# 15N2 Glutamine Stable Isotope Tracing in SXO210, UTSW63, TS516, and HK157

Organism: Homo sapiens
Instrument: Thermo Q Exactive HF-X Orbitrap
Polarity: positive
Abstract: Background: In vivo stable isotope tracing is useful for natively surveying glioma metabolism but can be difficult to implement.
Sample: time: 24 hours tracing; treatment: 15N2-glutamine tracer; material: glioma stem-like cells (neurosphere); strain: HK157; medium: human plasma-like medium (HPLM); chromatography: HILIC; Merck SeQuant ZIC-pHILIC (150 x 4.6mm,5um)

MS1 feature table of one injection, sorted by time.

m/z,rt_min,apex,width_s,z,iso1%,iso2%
138.906,7.71,8.5e4,5,-,-,-
219.026,7.71,8.4e4,7,-,-,-
214.835,7.71,7.4e4,6,-,-,-
359.834,7.71,6.4e4,5,-,-,-
157.074,7.71,6.3e4,9,-,-,-
175.071,7.71,5.5e4,3,-,-,-
270.797,7.71,3.9e4,5,-,-,-
92.016,7.72,2.5e5,6,-,-,-
180.086,7.72,2.0e5,7,-,-,-
338.049,7.72,1.5e5,7,-,-,-
85.027,7.72,1.4e5,14,-,-,-
88.050,7.72,1.2e5,11,-,-,-
334.082,7.72,1.0e5,6,-,-,-
162.076,7.72,9.7e4,6,-,-,-
340.046,7.72,9.6e4,5,-,-,-
285.902,7.72,9.0e4,6,-,-,-
112.022,7.74,2.5e5,7,-,-,-
292.101,7.74,2.2e5,7,-,-,-
717.058,7.74,1.8e5,6,-,-,-
313.982,7.74,1.8e5,8,-,-,-
709.070,7.74,1.7e5,6,-,-,-
290.134,7.74,1.4e5,5,-,-,-
308.090,7.74,1.0e5,6,-,-,-
156.984,7.74,6.9e4,5,-,-,-
715.061,7.76,3.0e5,8,-,-,-
332.561,7.76,2.8e5,5,-,-,-
315.079,7.76,2.7e5,7,-,-,-
210.079,7.76,1.9e5,10,-,-,-
146.092,7.76,1.8e5,9,-,-,-
275.088,7.76,1.4e5,6,-,-,-
374.939,7.76,1.2e5,5,-,-,-
203.931,7.76,1.1e5,7,-,-,-
245.915,7.76,1.1e5,5,-,-,-
167.048,7.78,3.3e5,7,-,-,-
364.903,7.78,3.3e5,5,-,-,-
398.031,7.78,2.9e5,5,-,-,-
243.918,7.78,2.8e5,8,-,-,-
127.021,7.78,2.7e5,5,-,-,-
108.011,7.78,1.7e5,5,-,-,-
127.019,7.78,1.6e5,6,-,-,-
